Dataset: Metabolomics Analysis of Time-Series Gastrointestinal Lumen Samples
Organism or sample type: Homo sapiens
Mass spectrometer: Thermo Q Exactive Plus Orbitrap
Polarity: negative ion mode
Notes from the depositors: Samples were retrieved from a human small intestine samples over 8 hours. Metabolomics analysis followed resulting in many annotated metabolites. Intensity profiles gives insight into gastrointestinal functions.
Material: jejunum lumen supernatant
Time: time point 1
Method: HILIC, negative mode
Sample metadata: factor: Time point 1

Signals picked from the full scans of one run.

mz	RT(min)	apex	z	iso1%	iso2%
139.0244	6.74	6.0e4	-	-	-
92.9263	6.75	2.1e5	-	-	-
94.9234	6.75	1.5e5	-	-	-
209.9328	6.75	6.5e4	-	-	-
194.9042	6.75	5.5e4	-	-	-
172.9563	6.76	1.9e5	-	-	-
300.1916	6.76	9.2e4	-	-	-
173.0027	6.76	1.5e5	-	-	-
140.9844	6.76	1.1e5	-	-	-
210.9301	6.77	2.8e5	-	-	-
94.9790	6.77	8.1e4	-	-	-
102.9551	6.78	2.5e5	-	-	-
92.9263	6.78	2.2e5	-	-	-
129.0176	6.78	6.7e4	-	-	-
183.0145	6.78	5.8e4	-	-	-
94.9234	6.78	1.5e5	-	-	-
84.0075	6.78	5.7e4	-	-	-
116.9269	6.78	4.3e5	-	-	-
250.9804	6.79	7.9e4	-	-	-
232.9234	6.79	7.6e4	-	-	-
104.9522	6.79	8.9e4	-	-	-
130.9556	6.79	6.5e4	-	-	-
174.9997	6.79	6.2e4	-	-	-
174.9549	6.79	5.2e4	-	-	-
92.9264	6.80	2.6e5	-	-	-
102.9552	6.80	2.7e5	-	-	-
126.8793	6.80	1.5e5	-	-	-
172.8663	6.80	1.4e5	-	-	-
229.1545	6.80	7.5e4	1	18	-
170.8692	6.81	2.3e5	-	-	-
187.8595	6.81	1.2e5	-	-	-
128.8764	6.81	9.5e4	-	-	-
189.8565	6.81	6.7e4	-	-	-
158.8451	6.81	5.2e5	-	-	-
315.8320	6.81	4.3e5	1	11	63
166.8315	6.81	1.7e5	-	-	-
167.8353	6.81	1.2e5	-	-	-
171.8299	6.81	7.9e4	-	-	-
160.8017	6.81	6.4e4	-	-	-
65.0129	6.82	1.3e5	-	-	-
208.8438	6.82	5.8e4	-	-	-
152.8820	6.82	2.0e5	-	-	-
150.8850	6.82	1.9e5	-	-	-
179.8389	6.82	1.7e5	-	-	-
181.8360	6.82	1.5e5	-	-	-
116.0022	6.82	1.5e5	-	-	-
117.9993	6.82	7.5e4	-	-	-
215.8670	6.82	7.3e4	-	-	-
268.7998	6.82	7.0e4	-	-	-
210.8409	6.82	6.7e4	-	-	-
160.8792	6.82	6.5e4	-	-	-
197.8571	6.82	5.8e4	-	-	-
195.8201	6.82	5.7e4	-	-	-
222.9014	6.82	5.4e4	-	-	-
154.8790	6.82	5.4e4	-	-	-
195.8595	6.82	5.3e4	-	-	-
128.9975	6.82	5.2e4	-	-	-
134.8929	6.83	3.8e5	-	-	-
159.8436	6.83	3.1e5	1	21	-
96.9204	6.83	2.5e5	-	-	-
72.9415	6.83	2.3e5	-	-	-
451.1969	6.83	1.8e5	-	-	-
257.8238	6.83	1.2e5	-	-	-
108.9003	6.83	9.3e4	-	-	-
189.0502	6.83	6.9e4	-	-	-
182.8697	6.83	5.4e4	-	-	-
314.2073	6.84	2.6e5	1	18	-
350.1837	6.84	2.3e5	1	16	29
119.9059	6.84	1.1e5	-	-	-
173.8411	6.84	5.6e4	-	-	-
187.0364	6.85	5.4e4	-	-	-
136.8900	6.85	1.6e5	-	-	-
210.9299	6.86	4.0e5	-	-	-
115.9190	6.86	1.1e5	-	-	-
365.0742	6.86	9.3e4	-	-	-
209.9328	6.86	8.7e4	-	-	-
330.9177	6.86	8.5e4	-	-	-
238.9253	6.86	6.1e4	-	-	-
180.8580	6.86	5.9e4	-	-	-
80.9732	6.86	1.6e5	-	-	-
236.9283	6.86	1.3e5	-	-	-
82.9703	6.86	8.0e4	-	-	-
194.9044	6.86	7.5e4	-	-	-
276.9768	6.86	5.1e4	1	15	42
134.8930	6.87	5.2e5	-	-	-
100.9319	6.87	2.9e5	-	-	-
286.9107	6.87	1.4e5	-	-	-
172.9563	6.87	1.3e5	-	-	-
312.9071	6.87	8.6e4	1	30	-
174.9519	6.87	5.3e4	-	-	-
332.9146	6.87	5.1e4	-	-	-
334.1759	6.87	2.7e5	1	19	-
370.1523	6.87	1.4e5	1	19	37
156.8641	6.88	7.7e4	-	-	-
135.8931	6.88	6.9e4	-	-	-
191.8149	6.88	2.2e5	-	-	-
154.8671	6.88	1.3e5	-	-	-
157.8611	6.88	1.3e5	-	-	-
212.9260	6.88	8.2e4	-	-	-
288.9073	6.88	8.0e4	-	-	-
293.1496	6.88	6.8e4	-	-	-
297.8215	6.88	6.7e4	-	-	-
268.9003	6.88	6.6e4	-	-	-
232.9234	6.88	6.5e4	-	-	-
265.8497	6.88	5.3e4	-	-	-
70.9444	6.89	2.7e5	-	-	-
72.9415	6.89	2.3e5	-	-	-
96.9679	6.89	1.4e5	-	-	-
151.8725	6.89	6.2e4	-	-	-
253.8257	6.90	4.2e5	-	-	-
174.8379	6.90	2.8e5	-	-	-
232.8525	6.90	1.5e5	-	-	-
234.8496	6.90	1.1e5	-	-	-
96.9584	6.90	8.4e4	-	-	-
163.8956	6.90	7.4e4	-	-	-
196.8756	6.90	6.6e4	-	-	-
78.9574	6.90	6.3e4	-	-	-
223.8380	6.90	5.7e4	-	-	-
219.8441	6.90	4.7e5	-	-	-
256.8208	6.90	4.5e5	-	-	-
258.8178	6.90	4.5e5	1	13	30
159.8436	6.90	4.0e5	1	14	23
261.8913	6.90	3.3e5	-	-	-
221.8411	6.90	3.2e5	-	-	-
261.8120	6.90	3.2e5	-	-	-
168.8305	6.90	2.7e5	-	-	-
299.8648	6.90	2.3e5	-	-	-
297.8678	6.90	2.1e5	-	-	-
263.8883	6.90	2.1e5	-	-	-
156.8456	6.90	1.5e5	-	-	-
116.0238	6.90	1.2e5	-	-	-
211.8726	6.90	8.6e4	-	-	-
64.4541	6.90	7.1e4	-	-	-
63.9549	6.90	7.0e4	-	-	-
146.8650	6.90	6.6e4	-	-	-
182.8697	6.90	6.4e4	-	-	-
110.8972	6.90	6.0e4	-	-	-
82.9525	6.90	5.9e4	-	-	-
140.9844	6.90	5.4e4	-	-	-
270.7970	6.90	5.1e4	-	-	-
209.8324	6.91	2.8e5	-	-	-
330.2021	6.91	2.8e5	1	14	-
96.9205	6.91	2.8e5	-	-	-
172.8409	6.91	2.5e5	-	-	-
152.8821	6.91	2.1e5	-	-	-
116.0022	6.91	2.0e5	-	-	-
150.8850	6.91	1.9e5	-	-	-
366.1785	6.91	1.9e5	-	-	-
177.9114	6.91	1.9e5	-	-	-
125.8714	6.91	1.8e5	-	-	-
261.1266	6.91	1.6e5	-	-	-
154.8484	6.91	1.5e5	-	-	-
127.8685	6.91	1.1e5	-	-	-
117.9993	6.91	1.1e5	-	-	-
258.0374	6.91	1.0e5	-	-	-
176.8350	6.91	9.2e4	-	-	-
210.8409	6.91	8.6e4	-	-	-
352.1023	6.91	8.5e4	1	27	-
301.8619	6.91	8.2e4	-	-	-
74.9385	6.91	6.8e4	-	-	-
208.8439	6.91	6.7e4	-	-	-
128.9975	6.91	6.1e4	-	-	-
368.1756	6.91	6.0e4	-	-	-
144.8680	6.91	5.9e4	-	-	-
154.8790	6.91	5.6e4	-	-	-
353.0865	6.91	5.3e4	-	-	-
203.8429	6.91	5.2e4	-	-	-
212.8380	6.91	5.1e4	-	-	-
181.8359	6.91	2.2e5	-	-	-
179.8389	6.91	2.1e5	-	-	-
163.8451	6.91	9.1e4	-	-	-
179.9086	6.91	6.7e4	-	-	-
183.8331	6.91	6.2e4	-	-	-
203.7977	6.92	9.8e4	-	-	-
213.8697	6.92	6.4e4	-	-	-
221.9015	6.92	5.0e5	-	-	-
215.8671	6.92	7.1e4	-	-	-
108.9003	6.92	6.3e4	-	-	-
217.8642	6.92	5.2e4	-	-	-
193.8139	6.93	4.9e5	-	-	-
223.8987	6.93	1.8e5	-	-	-
415.2545	6.93	1.3e5	-	-	-
451.2312	6.93	8.1e4	-	-	-
373.1863	6.93	6.5e4	-	-	-
222.9016	6.93	5.9e4	-	-	-
268.7998	6.93	5.9e4	-	-	-
100.9319	6.93	1.9e5	-	-	-
160.8368	6.93	1.4e5	-	-	-
123.9004	6.93	1.2e5	-	-	-
160.8797	6.93	5.1e4	-	-	-
167.8353	6.94	1.2e5	-	-	-
215.8755	6.94	7.6e4	-	-	-
265.8497	6.94	5.6e4	-	-	-
100.9320	6.95	2.0e5	-	-	-
334.1760	6.95	1.5e5	1	17	-
169.8324	6.95	1.4e5	-	-	-
102.9551	6.95	1.2e5	-	-	-
319.8256	6.95	8.0e4	-	-	-
162.8307	6.95	6.5e4	-	-	-
160.8324	6.95	6.3e4	-	-	-
158.8451	6.96	5.2e5	-	-	-
267.8467	6.96	5.0e4	-	-	-
315.8320	6.96	4.6e5	1	12	74
170.8692	6.96	1.4e5	-	-	-
126.8793	6.96	1.0e5	-	-	-
180.8982	6.96	9.7e4	-	-	-
172.8663	6.96	9.0e4	-	-	-
177.9016	6.96	6.6e4	-	-	-
162.8311	6.96	6.3e4	-	-	-
384.1681	6.96	5.8e4	1	15	49
213.8784	6.96	2.1e5	-	-	-
348.1915	6.96	1.9e5	1	19	-
187.8595	6.96	9.3e4	-	-	-
189.8564	6.96	6.7e4	-	-	-
321.9022	6.96	6.4e4	-	-	-
128.8764	6.96	5.9e4	-	-	-
160.8480	6.96	5.8e4	-	-	-
146.9370	6.97	1.1e5	-	-	-
160.8487	6.97	5.2e4	-	-	-
100.9320	6.98	2.1e5	-	-	-
75.0071	6.98	1.2e5	-	-	-
162.8458	6.98	5.4e4	-	-	-
211.1315	6.99	5.4e5	1	11	-
112.9839	6.99	3.6e5	-	-	-
279.1191	6.99	1.7e5	1	10	-
269.0904	6.99	1.5e5	1	11	32
210.1252	6.99	1.4e5	-	-	-
350.1839	6.99	7.1e4	-	-	-
140.9844	6.99	6.5e4	-	-	-
170.8316	6.99	1.7e5	-	-	-
168.8347	6.99	1.1e5	-	-	-
92.9263	6.99	3.1e5	-	-	-
94.9789	6.99	8.5e4	-	-	-
314.2074	6.99	8.0e4	1	18	-
164.0701	6.99	6.4e4	-	-	-
414.1786	7.00	5.0e5	1	18	30
232.9303	7.00	2.9e5	1	20	-
173.0027	7.00	1.5e5	-	-	-
124.9897	7.00	1.1e5	-	-	-
188.9401	7.00	9.4e4	1	14	-
172.8286	7.00	8.7e4	1	12	-
228.9922	7.00	8.7e4	-	-	-
436.1604	7.00	7.3e4	1	23	28
229.9359	7.01	1.5e5	1	6	-
87.0071	7.01	1.1e5	-	-	-
297.9934	7.01	1.0e5	1	10	67
82.9525	7.01	9.6e4	-	-	-
233.9287	7.01	9.0e4	-	-	-
191.0182	7.01	7.4e4	-	-	-
174.9997	7.01	6.2e4	-	-	-
165.0176	7.01	5.9e4	1	20	-
99.0071	7.01	5.6e4	-	-	-
116.9268	7.01	3.9e5	-	-	-
61.9868	7.01	2.5e5	-	-	-
117.9270	7.01	5.3e4	-	-	-
143.9503	7.01	5.3e4	-	-	-
366.1786	7.01	5.1e4	-	-	-
308.0222	7.01	5.1e4	-	-	-
210.9301	7.01	2.6e5	-	-	-
102.9551	7.01	1.7e5	-	-	-
330.2021	7.01	1.5e5	1	17	-
115.9190	7.01	1.2e5	-	-	-
108.9003	7.01	8.9e4	-	-	-
129.0176	7.01	8.0e4	-	-	-
171.1140	7.01	7.5e4	-	-	-
318.0508	7.01	6.1e4	-	-	-
209.9328	7.01	5.5e4	-	-	-
240.1082	7.02	1.0e5	1	10	-
250.9804	7.02	7.2e4	-	-	-
286.9108	7.02	7.1e4	-	-	-
84.0075	7.02	6.3e4	-	-	-
110.8973	7.02	6.1e4	-	-	-
104.9522	7.02	6.1e4	-	-	-
98.9703	7.02	5.9e4	-	-	-
172.9563	7.02	3.2e5	-	-	-
190.9270	7.02	1.3e5	-	-	-
218.9621	7.02	7.9e4	-	-	-
232.9235	7.02	5.3e4	-	-	-
118.9291	7.03	2.0e5	-	-	-
256.0821	7.03	1.3e5	1	12	8
165.0210	7.03	6.1e4	-	-	-
120.9260	7.03	5.9e4	-	-	-
280.9071	7.03	7.8e4	-	-	-
286.8523	7.03	7.1e4	-	-	-
364.8680	7.03	5.3e4	-	-	-
130.9559	7.04	2.3e5	-	-	-
98.9052	7.04	5.2e4	-	-	-
139.8953	7.04	6.7e4	-	-	-
129.9612	7.05	1.2e5	-	-	-
464.8030	7.05	3.3e5	1	8	35
548.7644	7.05	2.7e5	-	-	-
550.7626	7.05	1.2e5	-	-	-
716.6871	7.05	7.5e4	-	-	-
634.7239	7.05	7.0e4	1	10	-
718.6856	7.05	5.4e4	-	-	-
116.0237	7.06	8.9e4	-	-	-
344.2176	7.07	6.1e4	1	19	-
129.9611	7.07	1.9e5	-	-	-
212.9195	7.08	2.1e5	-	-	-
298.8789	7.08	1.5e5	-	-	-
632.7257	7.08	1.3e5	-	-	-
116.0237	7.08	1.0e5	-	-	-
65.0129	7.09	7.6e4	-	-	-
112.9839	7.09	1.6e5	-	-	-
116.0237	7.12	8.6e4	-	-	-
151.0595	7.12	5.8e4	-	-	-
112.9839	7.14	3.2e5	-	-	-
118.9291	7.14	1.2e5	-	-	-
140.1484	7.14	4.9e5	1	7	-
224.1101	7.14	2.5e5	1	9	8
75.0072	7.14	1.5e5	-	-	-
151.0595	7.15	3.4e5	1	6	1
197.0652	7.15	1.1e5	1	6	-
286.8523	7.15	7.3e4	-	-	-
100.9319	7.15	6.0e4	-	-	-
370.8133	7.15	5.3e4	-	-	-
116.9268	7.16	8.3e4	-	-	-
208.1362	7.16	7.3e4	1	8	-
364.8681	7.17	6.9e4	-	-	-
115.9190	7.17	5.9e4	-	-	-
116.0237	7.17	8.8e4	-	-	-
280.9071	7.17	9.4e4	1	7	-
65.0129	7.17	6.7e4	-	-	-
118.9291	7.18	2.0e5	-	-	-
115.9190	7.18	7.5e4	-	-	-
120.9260	7.18	6.0e4	-	-	-
129.0176	7.19	5.7e4	-	-	-
116.0237	7.19	8.7e4	-	-	-
87.0071	7.20	1.1e5	-	-	-
196.9928	7.20	8.8e4	-	-	-
98.9703	7.20	6.8e4	-	-	-
196.9455	7.20	5.4e4	-	-	-
136.8614	7.20	2.3e5	-	-	-
102.9551	7.20	1.9e5	-	-	-
123.9004	7.21	9.7e4	-	-	-
237.0716	7.22	1.5e5	1	8	-
227.0427	7.22	2.7e5	1	6	31
102.9551	7.22	2.2e5	-	-	-
116.9268	7.23	3.2e5	-	-	-
61.9868	7.23	2.5e5	-	-	-
116.0237	7.23	9.7e4	-	-	-
100.9321	7.24	1.6e5	-	-	-
94.9789	7.24	7.7e4	-	-	-
82.9525	7.25	5.8e4	-	-	-
359.0737	7.25	3.9e5	1	14	30
299.0971	7.25	3.1e5	1	10	2
369.1023	7.25	2.4e5	1	14	3
98.9703	7.25	8.1e4	-	-	-
253.0917	7.25	6.4e4	1	10	-
180.8981	7.26	8.6e4	-	-	-
146.9369	7.26	1.6e5	-	-	-
87.0071	7.27	1.3e5	-	-	-
116.9268	7.28	4.1e5	-	-	-
128.9579	7.28	2.0e5	-	-	-
84.0075	7.29	6.5e4	-	-	-
165.0389	7.29	5.1e4	-	-	-
160.8404	7.30	1.4e5	-	-	-
162.8375	7.30	1.4e5	-	-	-
115.9190	7.30	1.4e5	-	-	-
144.9218	7.30	6.6e4	-	-	-
191.0182	7.30	5.7e4	-	-	-
61.9868	7.30	3.4e5	-	-	-
65.0129	7.31	6.9e4	-	-	-
61.9868	7.31	3.4e5	-	-	-
87.0071	7.31	1.3e5	-	-	-
226.9952	7.31	9.7e4	-	-	-
187.9403	7.31	5.1e5	1	2	3
116.9269	7.31	4.4e5	-	-	-
191.0546	7.31	2.7e5	1	8	-
102.9552	7.31	2.2e5	-	-	-
218.9620	7.31	2.2e5	-	-	-
232.9307	7.31	1.7e5	1	22	-
116.0237	7.31	9.9e4	-	-	-
94.9790	7.31	9.5e4	-	-	-
229.9360	7.31	8.6e4	1	9	12
174.9536	7.31	8.3e4	-	-	-
256.0582	7.31	7.8e4	1	9	33
142.9801	7.31	6.0e4	-	-	-
188.9401	7.31	5.5e4	1	15	-
117.9270	7.31	5.3e4	-	-	-
286.0793	7.32	9.4e4	-	-	-
173.9559	7.32	9.1e4	-	-	-
140.1484	7.33	1.1e5	1	6	-
129.0176	7.33	9.0e4	1	4	-
273.8899	7.33	5.3e4	-	-	-
116.9269	7.33	4.4e5	-	-	-
87.0071	7.34	1.3e5	-	-	-
116.0237	7.34	1.1e5	-	-	-
210.9300	7.34	3.8e5	-	-	-
102.9552	7.34	2.3e5	-	-	-
428.1810	7.34	6.4e4	1	22	-
61.9868	7.35	3.6e5	-	-	-
146.9370	7.37	1.7e5	-	-	-
316.1864	7.37	1.2e5	1	15	-
437.0895	7.37	8.8e4	1	20	-
96.9584	7.37	7.2e4	-	-	-
212.9262	7.37	5.1e4	-	-	-
116.0238	7.37	1.1e5	-	-	-
239.0428	7.37	6.4e4	-	-	-
116.9269	7.38	4.2e5	-	-	-
